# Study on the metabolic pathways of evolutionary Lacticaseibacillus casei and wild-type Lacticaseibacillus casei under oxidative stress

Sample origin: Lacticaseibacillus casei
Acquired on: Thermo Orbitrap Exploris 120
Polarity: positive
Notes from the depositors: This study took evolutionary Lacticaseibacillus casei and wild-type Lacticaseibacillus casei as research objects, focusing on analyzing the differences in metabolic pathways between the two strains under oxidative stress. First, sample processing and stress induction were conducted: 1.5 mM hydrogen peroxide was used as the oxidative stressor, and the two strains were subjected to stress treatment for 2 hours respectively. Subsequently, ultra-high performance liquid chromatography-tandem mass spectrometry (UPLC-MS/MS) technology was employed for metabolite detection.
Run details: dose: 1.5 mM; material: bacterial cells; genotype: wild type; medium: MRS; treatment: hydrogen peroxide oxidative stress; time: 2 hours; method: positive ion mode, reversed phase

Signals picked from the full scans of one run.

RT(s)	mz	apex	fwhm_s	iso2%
211	676.3311	3.5e6	2	-
211	582.8225	3.3e6	4	-
211	425.2391	2.9e6	3	-
211	336.1919	2.8e6	3	-
211	620.3490	2.5e6	3	-
211	411.2601	2.2e6	2	-
211	387.2607	2.1e6	3	-
211	302.1824	1.9e6	3	-
212	635.3404	1.2e7	4	9
212	382.7190	2.6e6	2	-
212	360.2129	9.4e6	4	-
212	261.6573	4.5e6	2	-
212	553.2985	4.3e6	2	-
212	417.2132	3.9e6	3	-
212	497.2361	3.1e6	2	-
212	550.2510	2.5e6	2	-
212	380.1817	2.5e6	2	-
212	330.1737	9.4e6	3	-
212	359.2290	6.3e6	6	-
212	633.8204	4.1e6	2	-
212	342.2386	3.6e6	4	-
212	377.2289	3.5e6	2	-
212	332.8717	2.8e6	2	-
212	394.1974	2.5e6	3	-
212	654.3828	2.4e6	3	-
212	423.2244	2.1e6	3	-
213	638.8307	1.1e7	2	-
213	659.3403	9.0e6	3	10
213	628.3665	6.0e6	2	-
213	886.4707	1.3e7	3	-
213	698.3596	4.7e6	3	-
213	373.2447	3.7e6	5	-
213	545.7983	3.2e6	2	-
213	368.1607	2.3e6	2	-
213	209.1284	2.2e6	4	-
213	591.3148	2.1e6	3	-
213	675.3563	2.0e6	4	-
213	100.0757	1.4e7	4	-
213	491.2500	1.4e7	3	5
213	430.3010	8.0e6	2	-
213	346.2337	6.7e6	4	-
213	580.3539	3.5e6	3	-
213	386.2474	2.7e6	3	-
213	407.2256	2.6e6	2	-
213	581.2567	2.4e6	2	-
214	219.1128	7.1e6	2	-
214	279.1703	5.6e6	2	-
214	344.2544	4.3e6	2	-
214	485.2600	3.1e6	1	-
214	664.3755	2.2e6	3	-
214	411.1971	2.1e6	4	-
214	433.2446	1.3e7	2	-
214	472.2765	1.2e7	4	-
214	821.3859	2.7e6	3	-
214	294.6788	2.6e6	2	-
214	600.2299	2.1e6	3	-
214	768.3891	1.1e7	2	-
214	486.2910	9.8e6	3	-
214	592.7825	2.9e6	2	-
214	277.1547	2.7e6	2	-
214	776.3456	2.7e6	2	-
214	475.2396	2.4e6	2	-
214	160.0968	2.0e6	2	-
214	374.2286	1.3e7	3	-
214	231.1702	7.1e6	2	-
214	541.2622	4.2e6	2	-
214	393.2128	3.2e6	2	-
215	469.2644	6.6e6	2	-
215	440.2505	2.0e6	2	-
215	773.9158	5.7e6	3	-
215	482.2977	3.3e6	3	-
215	686.3995	2.5e6	2	-
215	245.1285	2.3e6	2	-
215	773.3829	2.2e6	3	-
215	527.3198	2.2e6	2	-
215	657.2518	1.3e7	3	8
215	669.8489	1.2e7	3	-
215	183.0917	8.2e6	2	-
215	321.1265	2.9e6	2	-
215	785.8854	2.5e6	2	-
215	376.2229	2.4e6	3	-
215	493.2292	2.2e6	3	-
216	419.2287	4.5e6	3	-
216	625.2837	2.4e6	2	-
216	624.3798	2.4e6	4	-
216	463.1825	2.4e6	4	-
216	708.4022	1.9e6	3	-
216	474.3274	1.1e7	2	-
216	451.2515	4.2e6	2	-
216	431.2502	2.2e6	6	-
216	732.3930	1.3e7	2	9
216	366.6999	1.2e7	2	-
216	340.1867	4.7e6	6	-
216	83.0604	4.1e6	50	-
216	686.8648	2.5e6	3	-
217	838.4458	6.6e6	3	20
217	480.2456	5.0e6	2	-
217	585.2884	4.8e6	2	-
217	490.2661	4.5e6	2	-
217	338.2131	4.4e6	3	-
217	413.2383	3.8e6	3	-
217	301.1292	2.8e6	2	-
217	636.3157	2.6e6	2	-
217	72.0421	2.4e6	1	-
217	302.1298	2.0e6	2	-
217	100.0757	1.4e7	5	-
217	530.3176	1.3e7	3	-
217	513.2904	1.0e7	3	-
217	393.2243	4.9e6	2	-
217	572.2878	4.9e6	3	-
217	70.1504	3.1e6	1	-
217	605.2934	2.7e6	2	-
217	535.2725	2.1e6	2	-
217	300.6251	1.9e6	2	-
217	293.1431	1.9e6	2	-
217	738.4039	4.6e6	3	-
218	344.2544	1.4e7	3	-
218	72.0425	1.2e7	1	-
218	70.1507	6.1e6	2	-
218	72.1540	4.0e6	2	-
218	364.2232	3.9e6	3	-
218	324.6937	3.7e6	2	-
218	572.7891	3.0e6	3	-
218	343.1397	2.8e6	2	-
218	558.3491	2.4e6	2	-
218	669.3093	2.1e6	2	-
218	483.2867	3.9e6	5	-
218	114.0913	2.8e6	2	-
218	886.5220	2.5e6	2	-
218	342.6360	2.1e6	2	-
218	344.1402	2.1e6	2	-
218	160.0968	9.7e6	2	-
218	443.7645	2.6e6	3	-
218	142.0862	1.9e6	2	-
219	435.2510	7.4e6	3	-
219	357.2145	6.4e6	2	-
219	603.3142	3.8e6	3	-
219	568.7655	3.0e6	2	-
219	617.3312	2.9e6	2	-
219	70.7131	2.7e6	1	-
219	76.9333	2.3e6	3	-
219	302.1606	2.0e6	3	-
219	518.3536	1.1e7	2	5
219	495.2780	4.6e6	3	-
219	629.3146	4.2e6	2	-
219	885.4633	3.8e6	2	-
219	174.1125	3.7e6	2	-
219	322.6386	2.6e6	2	-
219	323.1423	2.5e6	2	-
219	315.1564	1.9e6	1	-
219	524.3446	2.5e6	3	-
219	620.2926	2.4e6	2	-
219	209.0920	2.1e6	2	-
219	621.3350	1.1e7	3	-
219	75.0425	4.5e6	2	-
219	930.5480	3.6e6	2	-
219	413.2758	2.4e6	2	-
219	350.2074	2.4e6	5	-
220	557.3168	1.3e7	2	8
220	355.2201	1.2e7	2	-
220	76.9344	1.0e7	2	-
220	349.1846	5.4e6	2	-
220	465.7776	4.5e6	3	-
220	357.6978	4.3e6	2	-
220	77.0459	3.5e6	2	-
220	366.2024	3.4e6	4	-
220	365.1526	3.3e6	2	-
220	364.6491	3.0e6	2	-
220	602.3748	2.7e6	2	-
220	474.7930	2.2e6	2	-
220	209.1284	1.9e6	3	-
220	752.9223	1.0e7	3	-
220	336.1919	8.4e6	4	-
220	579.2993	2.4e6	2	-
220	232.1180	2.3e6	2	-
220	330.1738	2.1e6	3	-
220	72.4902	1.1e7	1	-
220	394.1973	6.1e6	2	-
220	659.3403	4.6e6	2	-
220	618.2598	3.7e6	3	-
220	601.3144	3.0e6	1	-
220	553.2806	2.7e6	3	-
221	451.7346	5.2e6	2	-
221	72.6019	5.1e6	1	-
221	496.8057	4.2e6	3	-
221	877.4648	4.1e6	3	-
221	345.1550	2.7e6	2	-
221	487.7907	9.8e6	3	-
221	329.1871	5.9e6	2	-
221	70.5986	5.5e6	2	-
221	81.8259	5.0e6	1	-
221	337.7003	3.9e6	2	-
221	227.1753	3.0e6	3	-
221	453.3437	2.9e6	2	-
221	974.5742	2.6e6	3	-
221	673.3408	2.4e6	2	-
221	75.6050	2.1e6	1	-
221	344.6518	2.1e6	2	-
221	539.3034	4.9e6	2	-
221	460.7342	4.1e6	2	-
